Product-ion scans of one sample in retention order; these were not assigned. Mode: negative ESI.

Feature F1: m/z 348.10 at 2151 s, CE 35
Ion m/z | 304.01 | 206.97 | 290.91 | 305.08 | 278.84 | 208.07
Abundance | 100 | 99 | 43 | 7 | 7 | 4

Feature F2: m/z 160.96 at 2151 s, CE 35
Ion m/z | 161.00 | 124.95 | 129.05 | 92.85 | 143.03 | 132.57 | 112.73 | 125.74
Abundance | 100 | 46 | 5 | 3 | 3 | 3 | 3 | 3

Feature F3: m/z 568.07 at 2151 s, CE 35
Ion m/z | 347.82 | 207.04 | 304.09 | 500.81 | 498.81 | 521.77 | 522.95 | 432.87 | 508.86 | 520.64 | 483.81 | 500.00 | 524.00 | 484.69 | 219.01 | 549.38 | 405.20 | 492.31 | 348.89
Abundance | 100 | 17 | 14 | 9 | 8 | 7 | 6 | 5 | 5 | 5 | 4 | 3 | 3 | 3 | 3 | 3 | 2 | 2 | 2

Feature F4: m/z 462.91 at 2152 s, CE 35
Ion m/z | 404.82 | 405.89 | 404.05 | 218.97 | 220.92 | 415.88 | 416.88 | 402.95 | 161.00 | 286.83 | 394.89 | 417.84 | 418.76 | 445.11
Abundance | 100 | 20 | 15 | 8 | 5 | 4 | 3 | 3 | 3 | 3 | 3 | 3 | 2 | 2

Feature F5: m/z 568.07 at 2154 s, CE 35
Ion m/z | 347.94 | 304.05 | 206.89 | 521.78 | 325.03 | 499.87 | 522.81 | 524.68 | 510.72 | 500.63 | 520.81 | 219.01 | 523.70 | 432.52 | 322.76 | 536.20 | 483.68 | 549.01 | 479.38 | 348.94
Abundance | 100 | 17 | 17 | 10 | 5 | 5 | 4 | 4 | 4 | 4 | 3 | 3 | 3 | 3 | 3 | 3 | 3 | 3 | 2 | 2

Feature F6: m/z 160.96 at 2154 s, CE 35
Ion m/z | 160.93 | 124.95 | 131.05 | 143.08 | 126.00 | 116.05 | 103.71 | 87.07 | 72.76 | 128.31 | 70.88 | 89.93 | 85.02 | 133.04 | 117.90 | 99.07 | 92.77 | 129.96 | 80.89 | 106.95
Abundance | 100 | 57 | 9 | 8 | 6 | 6 | 5 | 5 | 4 | 4 | 4 | 3 | 3 | 3 | 3 | 2 | 2 | 2 | 2 | 2

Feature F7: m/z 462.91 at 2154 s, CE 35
Ion m/z | 404.83 | 404.00 | 405.95 | 394.70 | 218.92 | 221.00 | 415.71 | 162.92 | 403.03 | 160.98
Abundance | 100 | 20 | 14 | 6 | 5 | 5 | 3 | 3 | 3 | 2

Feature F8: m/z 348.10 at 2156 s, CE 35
Ion m/z | 206.96 | 304.00 | 290.93 | 278.87 | 305.02 | 208.07 | 280.91
Abundance | 100 | 98 | 40 | 7 | 6 | 4 | 2

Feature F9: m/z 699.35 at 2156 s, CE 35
Ion m/z | 652.87 | 491.29 | 640.76 | 642.68 | 654.06 | 592.96 | 538.03 | 639.79 | 654.84 | 655.71 | 594.14 | 347.91 | 667.43 | 641.67 | 665.82 | 631.86 | 629.83 | 595.06 | 681.68
Abundance | 100 | 35 | 9 | 8 | 7 | 7 | 5 | 4 | 4 | 3 | 3 | 3 | 3 | 3 | 3 | 2 | 2 | 2 | 2

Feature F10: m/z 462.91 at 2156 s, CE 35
Ion m/z | 404.78 | 403.80 | 405.87 | 394.80 | 220.94 | 162.80 | 402.73 | 218.88 | 160.95 | 417.94 | 220.02 | 415.61 | 416.85
Abundance | 100 | 15 | 15 | 6 | 5 | 3 | 3 | 3 | 3 | 3 | 2 | 2 | 2

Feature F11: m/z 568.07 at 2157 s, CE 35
Ion m/z | 347.75 | 304.08 | 207.09 | 521.89 | 510.74 | 498.65 | 508.70 | 432.48 | 219.04 | 548.94 | 549.81 | 500.72 | 523.06 | 305.02 | 524.90 | 348.99 | 507.80 | 416.55 | 480.91 | 406.38 | 523.94
Abundance | 100 | 21 | 21 | 10 | 6 | 6 | 5 | 5 | 5 | 4 | 4 | 4 | 3 | 3 | 3 | 3 | 2 | 2 | 2 | 2 | 2

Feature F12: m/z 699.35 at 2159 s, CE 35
Ion m/z | 652.93 | 491.24 | 592.94 | 654.00 | 640.75 | 537.87 | 642.88 | 651.48 | 349.08 | 347.88 | 666.31 | 639.47 | 630.51 | 618.79 | 649.61 | 629.65 | 665.42 | 593.98 | 680.88 | 535.18 | 680.04 | 562.71
Abundance | 100 | 35 | 13 | 10 | 8 | 6 | 6 | 5 | 5 | 4 | 4 | 3 | 3 | 3 | 3 | 3 | 3 | 2 | 2 | 2 | 2 | 2
